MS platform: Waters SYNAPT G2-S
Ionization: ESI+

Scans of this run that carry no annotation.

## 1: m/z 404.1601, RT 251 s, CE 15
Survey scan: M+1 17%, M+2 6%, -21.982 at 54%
317.0923 100
207.0800 35
191.9965 31
164.0016 24
148.0066 22
301.0966 17
318.0953 17
192.0560 15
165.0093 14
404.1594 12
271.0859 8
319.0892 7
175.0728 5
251.0659 4
149.0171 4
251.0713 4
133.0622 3
208.0843 3
136.0620 3
176.0800 2
302.1017 2

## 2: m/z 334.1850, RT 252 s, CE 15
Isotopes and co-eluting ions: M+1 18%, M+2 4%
185.0988 100
334.1853 33
126.0235 32
109.0653 26
172.1223 13
137.0625 10
119.0479 9
177.1024 8
276.1417 8
174.8955 7
137.0576 7
137.0504 7
194.1134 7
199.8220 7
169.0282 7
138.0664 6
155.0822 6
248.8566 6
126.0608 6
139.0865 6
125.0185 6
133.0814 6

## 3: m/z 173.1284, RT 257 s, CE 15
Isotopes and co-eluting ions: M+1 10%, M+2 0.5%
127.1238 100
130.0679 100
133.0518 67
130.0337 50
134.9474 48
112.9253 38
114.9525 38
118.9208 35

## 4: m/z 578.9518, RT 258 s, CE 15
120.0804 100
561.2817 97
249.0636 97
413.1642 87
556.3011 70
516.2184 59
317.1928 57
544.2480 54
562.2812 53
169.1057 52
129.0987 50
441.2760 49
418.2558 48
486.7348 47
418.2224 46
445.8259 44
538.2839 43
130.0531 40
465.0464 40
102.0586 40
250.0668 40
370.2763 39

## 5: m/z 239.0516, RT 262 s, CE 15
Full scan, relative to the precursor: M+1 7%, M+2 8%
156.0126 100
172.0832 54
193.0864 52
223.0181 47
115.0511 39
137.9624 39
109.0738 38
150.9164 38
143.0450 38
180.1071 36
115.0558 34
217.0046 32
218.0097 32
160.1029 31
170.0304 31
120.0785 30
133.9115 26
168.9083 26
201.0561 25
113.0683 23
162.0612 23
182.9973 23

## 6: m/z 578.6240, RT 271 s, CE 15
252.0949 100
573.7927 93
537.2856 87
136.0609 86
510.2273 86
537.7399 82
569.9429 73
427.2377 72
221.1444 67
464.2290 67
445.2385 66
430.7374 63
227.1381 60
254.1225 60
285.1781 59
332.1232 59
428.7385 59
198.0928 58
437.2255 58
304.9778 54
569.7373 54
427.9439 53

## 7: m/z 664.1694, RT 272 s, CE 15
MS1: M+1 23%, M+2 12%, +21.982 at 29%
437.1505 100
566.1924 52
664.1691 36
293.0979 31
438.1535 19
535.1274 15
567.1949 12
231.0434 11
439.1484 11
177.0329 10
261.1259 8
184.0969 7
259.1104 7
548.1816 7
131.0456 6
142.0864 6
568.1909 6
288.0645 5
294.1019 4
335.0827 4
589.1364 3
491.1602 3

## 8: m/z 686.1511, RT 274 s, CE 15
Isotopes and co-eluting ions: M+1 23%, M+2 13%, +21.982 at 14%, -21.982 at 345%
686.1504 100
557.1089 63
459.1329 59
588.1745 54
315.0801 39
413.0562 29
589.1774 14
403.0702 13
668.1389 12
347.0827 12
476.1200 10
429.1248 9
285.0686 9
558.1111 8
460.1374 8
278.0758 7
590.1686 7
333.0941 6
477.1404 6
259.0168 5
559.1105 5
414.0594 5

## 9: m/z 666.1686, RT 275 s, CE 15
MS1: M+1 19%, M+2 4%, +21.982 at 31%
438.1531 100
439.1492 96
567.1943 72
568.1902 72
666.1675 43
437.1506 33
295.0943 32
294.1002 27
293.0964 24
537.1260 22
177.0340 18
440.1536 18
184.0975 18
536.1297 16
231.0431 14
261.1254 12
142.0858 12
131.0445 12
535.1245 9
259.1132 9
113.0600 8
213.1231 8

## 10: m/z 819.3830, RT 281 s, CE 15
819.3834 100
805.0405 12
810.0494 9
809.3896 7
809.7164 7
795.0353 6
804.7147 6
809.3674 5
813.7107 4
804.7006 4
785.0418 4
805.3879 3
799.3720 3
789.3552 3
805.3720 3
753.3469 3
774.7077 3
803.7112 3
800.3839 2
789.3741 2
790.7116 2
794.6981 2

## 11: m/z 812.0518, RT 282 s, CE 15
812.0565 100
806.7193 21
806.3801 20
779.3654 17
807.0511 17
762.3447 10
807.0653 10
774.3795 10
136.0608 9
796.3596 8
759.0394 8
808.3986 8
762.0068 7
724.0052 6
604.2740 6
774.7089 6
803.6777 6
675.3121 6
768.3671 6
774.6752 5
780.3640 5
806.0432 5

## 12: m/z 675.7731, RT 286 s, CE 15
234.9978 100
574.2182 71
647.2601 56
573.7133 55
573.7237 50
147.0918 47
646.7604 46
538.1996 42
611.2368 25
538.6976 23
539.1993 20
647.7633 16
574.7182 14
611.7374 13
602.7352 12
538.7091 12
675.7670 11
574.7288 10
235.9997 9
363.0674 9
467.7169 9
663.2922 8

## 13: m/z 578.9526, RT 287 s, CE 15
468.1796 100
130.0493 86
569.7338 86
530.2873 81
160.0338 76
524.2772 74
246.1513 73
333.1068 73
555.5239 70
506.7377 67
364.1773 66
557.6934 63
303.1076 63
566.1019 60
478.8741 59
485.2184 59
538.4128 57
574.6374 57
435.7295 55
224.0542 54
523.2546 54
516.1884 53

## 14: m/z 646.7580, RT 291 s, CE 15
573.7100 100
574.2208 98
604.2674 82
101.0717 71
431.9322 67
478.2115 67
559.2395 65
604.2886 63
583.2758 62
644.7136 62
619.2829 60
507.9223 59
643.9171 59
618.2847 58
542.2575 57
209.1036 56
509.7088 55
406.7083 54
575.2146 54
630.2884 54
574.2109 53
534.2324 53

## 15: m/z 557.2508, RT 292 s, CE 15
110.0730 100
110.0622 62
424.2034 59
136.0769 53
545.5306 53
536.2601 52
520.2784 47
222.1238 45
466.2515 45
245.0983 43
512.2065 41
471.6977 41
127.0875 41
417.6891 40
536.7476 38
447.1631 37
471.2472 37
323.1416 36
335.2075 36
340.1311 35
444.1810 34
454.7449 34

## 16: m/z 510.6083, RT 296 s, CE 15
129.1012 100
392.7101 74
444.1629 57
472.1730 57
510.6092 55
381.0620 51
340.0242 49
183.1207 45
387.2410 44
326.1649 39
399.1851 38
112.0862 38
101.1060 36
228.1200 36
483.1840 36
492.7355 35
241.1500 34
481.2200 34
300.0166 34
495.1901 34
472.7596 32
288.0468 32

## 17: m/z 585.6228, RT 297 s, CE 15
129.1025 100
157.0987 57
525.5546 49
554.2874 46
526.9366 45
483.5097 41
317.1650 39
457.2385 39
570.2903 38
345.6695 38
515.2428 38
110.0730 37
468.7459 37
236.0325 36
288.1216 36
130.0519 36
574.2934 36
577.9515 36
136.0603 35
415.1058 35
344.1735 33
524.7552 33

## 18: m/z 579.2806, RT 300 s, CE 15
553.2998 100
352.7167 83
363.3562 79
557.3012 75
326.1461 71
446.2299 70
528.3331 69
520.3018 67
115.0853 66
147.0774 66
448.2628 65
205.1159 64
570.0399 63
416.7081 62
543.7322 62
574.5762 61
179.1183 59
431.8605 59
193.0705 58
567.8373 58
226.0829 57
423.2406 57

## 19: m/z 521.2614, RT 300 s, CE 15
481.2488 100
136.0615 79
235.1176 76
240.1363 63
249.1025 54
120.0790 52
257.9735 51
430.1726 46
187.1080 46
181.0615 44
370.7505 43
408.0866 43
233.0569 42
465.7366 41
102.0558 40
491.7138 38
321.1627 37
477.2033 37
447.1814 36
129.1038 35
305.1661 35
423.3280 34

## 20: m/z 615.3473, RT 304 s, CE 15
615.3418 100
427.2642 86
558.0500 81
588.1733 80
606.7690 80
578.6165 77
489.1754 74
587.2825 73
515.2039 65
531.2739 63
594.7663 63
129.1041 62
612.3181 61
591.2945 59
102.0561 58
281.6916 58
573.7791 58
136.0736 57
194.0892 57
358.1343 56
226.1263 56
559.3951 56

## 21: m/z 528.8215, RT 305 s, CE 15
129.1029 100
514.4919 58
401.2818 47
478.9882 44
510.7107 41
177.0644 38
446.7243 36
484.2850 36
421.6683 34
110.0736 32
218.0177 32
436.2229 32
344.1818 31
325.1453 30
331.1797 29
112.0844 29
419.7384 29
191.0811 28
292.0313 28
339.0125 26
235.1202 26
167.0823 25

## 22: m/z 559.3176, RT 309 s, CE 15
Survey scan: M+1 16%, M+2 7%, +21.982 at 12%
559.3159 100
211.1194 24
112.0877 16
138.1550 10
426.2810 9
523.6736 9
202.0903 8
487.9931 8
114.0568 8
130.0511 7
129.1031 7
543.8753 7
150.1014 6
359.2019 6
472.2855 6
553.8659 6
191.1022 6
437.2501 6
551.7082 6
387.2385 6
435.2498 6
185.0956 5

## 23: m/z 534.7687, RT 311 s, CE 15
129.1026 100
152.0838 75
512.7576 70
197.1036 66
480.5780 62
110.0726 60
195.0903 58
481.6824 58
168.1009 52
343.2312 52
230.1434 49
471.7430 46
322.8156 44
240.1366 42
155.0793 41
315.6927 40
136.0740 39
368.2029 39
412.2320 39
508.2250 37
469.7285 36
306.1715 35

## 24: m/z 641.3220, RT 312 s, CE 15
129.1021 100
612.3322 91
590.8212 84
257.0913 84
155.0812 82
641.3264 73
515.8818 58
240.1405 54
619.8727 54
468.1774 52
112.0858 51
208.1070 51
633.7874 51
570.0555 50
641.3148 48
582.3102 47
604.9637 47
638.7262 47
458.2163 46
540.2359 45
505.1013 44
185.0909 43

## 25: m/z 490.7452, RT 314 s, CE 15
226.1184 100
110.0707 75
349.2113 74
451.1748 72
467.1890 68
299.1796 66
462.7105 65
130.0500 61
284.1423 59
326.1835 58
311.1828 56
137.0786 55
447.2233 55
458.9059 55
151.0850 51
226.1613 51
360.2035 50
138.1277 50
134.8764 49
163.0452 49
464.5661 49
120.0805 46

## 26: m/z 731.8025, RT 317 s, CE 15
731.8037 100
723.2902 34
674.7834 13
724.2894 12
723.7852 12
675.2934 10
590.5239 9
418.1284 9
688.3047 9
708.9957 8
687.2984 8
712.8495 8
715.6755 8
671.8273 7
700.3170 7
675.7828 7
136.0774 7
711.6866 7
618.3244 6
593.4061 6
709.3387 6
558.2875 6

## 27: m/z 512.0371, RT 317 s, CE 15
136.0749 100
110.0707 75
129.1037 56
488.2530 53
151.0874 46
153.1000 44
184.0918 44
229.0953 44
169.0977 42
474.7928 42
492.2567 42
184.1055 40
325.1549 40
450.5086 40
387.2347 39
256.1329 38
496.0803 38
505.4985 38
368.1947 38
160.0615 37
264.0876 37
424.8579 37

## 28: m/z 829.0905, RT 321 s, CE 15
829.0946 100
483.0626 17
824.1005 13
824.0856 11
585.3097 11
708.0225 11
756.9402 10
240.1307 10
129.1017 10
690.9877 10
824.2612 10
758.2820 9
819.8353 9
699.6313 9
212.1047 8
795.3190 8
722.2912 8
798.3206 8
822.0916 8
820.8673 8
824.4244 8
478.4646 8

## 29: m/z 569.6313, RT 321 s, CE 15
295.0912 100
110.0731 79
556.2969 55
522.8596 53
558.2936 53
258.1550 52
398.7089 51
555.7803 51
513.6826 51
532.6047 43
565.2964 42
465.2788 41
444.2333 41
129.1023 40
171.0751 38
529.6130 37
263.1561 36
563.2599 36
169.1333 35
489.7340 35
433.2559 34
448.2315 34

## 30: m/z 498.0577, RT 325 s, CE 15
129.1018 100
136.0625 67
136.0755 47
110.0713 45
472.2328 36
240.1364 36
368.1997 34
208.1105 31
212.1036 29
131.0452 29
140.0701 25
164.0689 25
408.6721 25
112.0876 24
222.1230 23
122.0600 23
372.1837 23
191.0828 22
205.0977 22
238.0467 22
322.8311 21
137.0674 21

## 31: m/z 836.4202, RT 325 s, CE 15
836.4119 100
820.3962 33
781.3561 22
621.1899 22
605.2867 21
813.7625 21
781.9471 19
805.4130 19
791.4786 19
819.2910 18
613.5930 18
823.7825 17
823.3676 15
793.3958 15
388.1534 14
773.3251 14
586.3118 14
680.6652 14
787.6940 14
752.1786 13
792.3477 13
379.0317 13

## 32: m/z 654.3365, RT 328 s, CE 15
129.1020 100
643.4472 51
630.8109 46
559.5658 40
195.1113 40
183.1462 36
130.1082 35
654.3432 35
633.0118 34
119.0975 33
549.2624 32
650.2952 32
550.4954 32
633.2924 32
585.2966 32
608.2839 32
579.2780 31
169.0961 30
585.3128 30
599.6096 30
631.7448 30
563.2819 28

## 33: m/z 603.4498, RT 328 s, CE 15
129.1019 100
110.0715 60
126.0542 52
226.1182 51
194.0919 49
115.0875 44
601.2314 40
478.2075 38
159.0947 36
557.5349 34
560.1802 34
431.2404 33
531.0283 32
563.4329 32
581.2539 32
406.6521 31
595.8382 31
527.4510 30
443.1424 30
583.2812 30
341.1793 29
331.1325 29

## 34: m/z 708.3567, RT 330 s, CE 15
129.1038 100
681.0702 80
666.6143 66
700.4713 55
526.2647 54
684.6014 51
541.7733 50
646.3442 50
652.0038 49
600.6743 48
685.8193 47
147.0724 46
683.3249 46
693.7939 45
321.1609 44
692.3057 44
616.0069 43
658.7662 43
684.2814 43
567.7861 42
569.9512 42
686.2645 42

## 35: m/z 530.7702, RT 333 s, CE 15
129.1011 100
523.7430 76
187.0887 73
435.2097 60
501.2384 60
452.2136 60
127.0878 58
327.1644 57
163.0867 54
271.1803 52
516.2418 50
127.0533 50
212.0876 49
507.2752 49
518.0344 49
136.0783 49
258.1473 48
481.2411 47
110.0724 47
187.1469 45
466.1903 45
501.2576 45

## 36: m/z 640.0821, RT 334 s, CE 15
614.3369 100
596.3111 97
611.7535 97
362.1665 96
635.2901 83
621.2925 79
565.9208 78
481.7372 76
240.1983 71
185.0719 71
517.5607 71
547.8127 70
565.2390 70
298.1208 63
619.9112 63
112.0880 62
624.7894 62
185.0896 61
415.1793 60
502.2279 60
638.3108 55
248.1118 54

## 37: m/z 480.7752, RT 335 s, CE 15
129.1013 100
121.0859 75
412.1142 71
237.1355 71
110.0705 71
136.0775 71
351.1994 68
353.1074 63
426.7480 62
354.1202 58
316.3038 53
120.0800 52
209.0905 52
177.0653 51
287.1498 51
115.0496 43
124.9353 43
383.6692 43
478.5309 43
250.0871 42
466.2273 42
353.1136 42

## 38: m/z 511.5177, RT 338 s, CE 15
110.0714 100
129.1026 67
477.9915 57
120.0796 57
237.1356 52
479.9994 48
511.5219 46
474.9864 43
152.0851 42
264.1344 41
507.2534 38
267.1237 38
479.2520 38
124.0392 37
507.7537 37
341.1679 35
428.2320 34
436.8656 34
490.2982 34
209.1406 32
299.1701 31
304.1742 31

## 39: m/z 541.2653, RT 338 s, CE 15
541.2675 100
129.1032 28
417.2809 24
332.1759 23
375.7217 22
440.8651 22
159.1133 22
179.1149 22
341.1805 22
110.0733 21
393.3044 19
511.2789 19
120.0803 19
444.2201 19
484.2464 19
494.2682 18
143.0865 17
240.1358 17
336.1644 17
185.0951 17
535.7567 17
497.2415 17

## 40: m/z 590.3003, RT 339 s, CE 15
590.3051 100
567.2949 58
110.0698 56
586.2883 54
365.1814 49
547.5103 49
108.0448 48
391.7000 47
230.1099 45
507.2355 42
287.1460 41
471.6747 41
521.2342 40
583.2792 39
523.9503 36
540.9604 36
213.1232 35
129.1041 35
498.2133 35
539.3144 35
238.0812 34
184.1082 34

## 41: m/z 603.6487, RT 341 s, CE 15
573.2707 100
402.1811 59
129.1016 52
575.2760 47
594.7675 40
218.7725 38
468.1991 37
246.0832 35
199.0733 35
541.9845 34
588.7939 31
288.0490 29
583.7720 29
594.6349 29
439.9110 28
549.2396 27
438.2719 26
343.9466 25
575.6416 25
445.2579 24
187.0756 24
600.0051 23

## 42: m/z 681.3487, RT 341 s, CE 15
681.3486 100
129.1026 43
676.0027 32
591.0339 27
599.1216 27
660.2881 26
110.0706 26
597.2990 24
662.3243 24
616.6229 22
620.6423 22
594.1952 18
632.9916 17
659.3497 17
657.8696 17
677.2936 17
316.1516 17
654.7398 17
618.5726 16
677.9861 16
677.3361 16
675.3253 16

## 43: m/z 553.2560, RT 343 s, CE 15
397.2512 100
553.2597 79
397.2429 58
483.7437 57
384.2020 52
338.1530 52
522.6161 51
539.2554 51
543.7480 49
131.0813 47
170.0633 47
182.0289 47
244.0630 47
136.0755 47
421.7330 46
457.6580 46
546.9388 46
343.2039 45
514.0767 45
159.0898 44
361.2213 44
168.0732 43

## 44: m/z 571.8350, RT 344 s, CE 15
129.1014 100
110.0725 65
502.2097 52
557.2860 50
567.6368 41
444.1876 39
549.7415 39
439.1622 37
341.1111 32
399.7400 32
413.2071 32
209.1283 32
177.1044 31
553.8244 31
514.7842 31
400.2022 30
521.7800 29
438.2632 29
506.1474 28
136.0725 28
564.7767 28
155.0832 27

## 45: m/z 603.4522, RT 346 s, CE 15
591.7635 100
570.4313 98
600.2574 73
596.6350 69
545.2717 63
466.7006 60
574.2003 60
587.7032 59
129.0997 58
561.2651 57
196.1134 56
261.1271 56
431.2327 54
571.7853 54
370.9450 53
487.6998 50
597.5915 50
110.0712 48
129.1036 48
577.8442 48
113.0725 47
412.4183 47

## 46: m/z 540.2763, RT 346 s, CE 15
129.1031 100
155.1183 81
470.2252 75
110.0713 74
112.0868 64
231.1201 64
504.2022 54
197.1271 52
511.7876 51
323.2061 51
371.1539 51
472.2615 50
245.1260 49
110.0967 48
213.1209 48
293.1594 47
534.6113 44
226.1550 44
136.0750 43
145.0607 42
140.0818 41
462.2294 40

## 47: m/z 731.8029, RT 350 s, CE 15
731.8018 100
723.7924 28
723.2755 19
726.6699 16
723.2994 13
136.0761 12
724.3005 12
687.2962 8
724.7961 7
682.0457 7
679.3039 7
307.1072 7
538.1306 7
638.9695 7
265.0833 6
477.2201 6
725.8670 6
536.9258 6
684.1362 6
649.2539 6
571.2839 6
321.6740 6

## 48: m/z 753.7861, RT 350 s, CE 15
753.7800 100
725.3012 50
749.3235 34
129.1028 33
751.3431 31
631.2680 29
250.1140 28
729.8894 26
634.6859 24
736.0515 24
713.8094 23
750.0789 23
686.1859 22
703.8491 22
700.9587 22
115.0848 22
690.5527 22
746.3081 21
712.2789 20
696.7703 20
138.0559 19
750.2755 19

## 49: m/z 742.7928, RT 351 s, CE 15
742.7921 100
721.3635 44
740.0438 40
721.7885 35
719.9849 34
693.6135 33
731.8605 31
703.6754 30
633.9993 30
663.9357 30
566.8143 29
296.0038 28
723.3439 28
737.3246 28
426.2515 28
685.2665 27
549.2739 24
722.2822 23
709.3745 22
155.0822 22
703.8669 21
717.3758 21

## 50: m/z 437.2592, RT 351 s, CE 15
243.0872 100
341.1232 96
396.0958 63
172.0874 61
421.0910 60
198.0664 49
379.0677 34
197.0911 26
359.1315 23
224.1151 21
171.0927 21
197.0963 19
254.1252 19
236.1193 18
196.0871 17
359.1425 17
397.0934 16
360.1388 15
378.0830 15
307.0832 15
198.1005 15
252.1124 14

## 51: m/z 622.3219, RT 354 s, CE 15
622.3222 100
129.1017 84
240.1347 32
618.0598 27
463.2087 20
442.2305 19
480.2409 19
618.0773 18
222.1240 17
617.8245 15
130.0476 15
512.5514 14
313.1882 13
585.8049 13
462.7202 13
185.0895 13
213.0831 13
314.1805 13
522.9398 13
551.2756 12
577.8085 12
129.0648 12

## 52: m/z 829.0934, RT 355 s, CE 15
483.0632 100
829.0919 95
484.0675 19
129.1032 11
823.2797 7
226.9679 7
250.0922 6
461.0756 6
823.4161 6
142.9510 5
485.0700 5
798.0380 4
240.9854 4
824.0811 4
769.8730 4
129.0998 4
823.7639 4
529.2669 4
813.3499 4
823.7512 4
442.2271 4
701.5946 4

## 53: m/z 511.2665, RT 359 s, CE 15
110.0716 100
129.1023 96
424.1714 90
155.0792 81
334.1129 75
141.0679 74
136.0600 72
508.9064 70
227.0992 67
468.2587 67
479.7519 64
126.0555 63
170.0265 62
496.7548 62
346.8549 61
116.0736 60
212.1067 60
352.1612 60
119.0650 58
440.1361 58
504.7869 58
207.0901 57

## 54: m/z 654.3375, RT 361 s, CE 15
654.3319 100
129.1018 62
585.3050 21
472.7283 18
571.8111 16
501.2465 16
569.8103 16
631.9715 16
617.5404 15
642.6749 14
624.5666 14
195.1158 13
618.0783 13
623.6264 12
101.0697 12
195.0735 12
258.1472 12
566.2372 12
650.3268 12
177.1032 12
480.2379 12
651.3068 11

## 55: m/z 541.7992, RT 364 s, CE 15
538.2779 100
136.0617 87
493.7786 81
129.1045 67
472.5659 56
429.1940 52
504.3067 50
112.0884 45
115.0883 45
399.2121 43
487.6971 43
124.0733 43
279.9132 42
257.0837 40
341.1821 39
526.9383 39
128.0509 38
271.1377 37
275.1129 37
470.9337 36
141.0664 35
253.1976 35

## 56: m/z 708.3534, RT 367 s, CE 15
708.3439 100
129.1015 60
585.3041 55
689.0687 47
705.0244 47
677.9592 45
706.5599 42
673.9284 42
693.9307 40
646.0869 37
686.7740 36
681.8279 32
513.4173 32
110.0730 32
518.2363 31
624.4840 31
535.8528 30
682.5882 30
706.3859 30
335.6770 30
569.7538 30
653.8837 30

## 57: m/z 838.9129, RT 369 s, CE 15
401.9831 100
394.9814 94
492.0133 91
493.0118 89
588.0336 87
572.9797 83
494.0221 78
838.9233 65
836.2572 63
837.3945 62
570.2533 59
834.7232 58
493.0240 57
250.0977 57
766.8390 53
267.0869 52
395.0419 52
136.0621 47
483.0710 47
819.9856 47
129.1019 45
762.3590 45

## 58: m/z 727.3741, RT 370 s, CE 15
655.6837 100
655.3431 54
169.0981 42
656.0097 28
655.3564 28
110.0717 26
656.0284 22
700.7336 22
727.3733 20
357.2104 19
186.1215 18
141.1017 16
650.3456 13
141.1074 13
699.8311 13
183.1448 13
297.1609 12
703.3444 12
461.4637 11
297.1486 11
147.0788 11
469.1935 11

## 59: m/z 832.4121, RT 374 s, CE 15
695.6420 100
804.7859 93
824.3804 89
620.3189 78
747.2992 76
832.4177 73
464.1483 68
704.8474 65
817.3069 63
827.9904 57
761.4394 56
769.3846 55
483.0544 55
689.6064 54
818.8155 54
580.1155 53
698.3097 53
805.9146 53
510.6996 52
642.3608 51
823.0424 51
481.2886 48

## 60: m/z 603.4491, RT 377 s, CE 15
515.2661 100
472.2260 82
584.2419 74
110.0685 73
181.0620 69
129.1042 69
139.0865 69
504.1889 63
533.7078 63
551.8337 58
155.0844 56
367.0608 55
227.1185 55
580.2183 54
130.0494 53
490.9439 53
526.5891 53
538.7757 52
137.0778 51
189.0141 50
525.7906 49
279.1158 49

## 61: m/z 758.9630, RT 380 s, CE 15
755.5922 100
695.6857 52
729.6892 51
708.8751 45
601.3169 43
316.1102 41
723.5930 41
714.5054 40
727.2145 38
129.1031 38
757.2921 37
587.3018 36
699.1299 36
757.3098 36
695.7396 34
705.9641 34
648.2886 33
650.2705 33
700.3872 33
557.7870 32
684.2872 31
604.5591 31

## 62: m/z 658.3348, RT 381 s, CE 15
658.3434 100
409.6668 22
129.1036 21
633.8847 20
655.5895 20
539.7452 19
546.6818 18
614.9958 18
567.5438 17
544.1946 16
567.2691 16
600.9642 16
560.2979 16
509.7296 15
183.1477 15
236.1150 15
136.0751 14
635.8508 14
628.9393 14
608.9877 13
619.7169 13
530.2599 13

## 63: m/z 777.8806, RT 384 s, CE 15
155.0819 100
771.0038 99
773.3906 95
664.2971 89
129.1024 80
561.8405 80
198.1225 78
760.1578 68
756.3457 67
130.0529 66
746.5057 62
751.6348 61
776.3251 60
619.2645 59
112.0403 58
316.1191 57
227.1009 57
388.1593 55
569.3041 54
396.1642 53
649.5994 52
710.6555 52
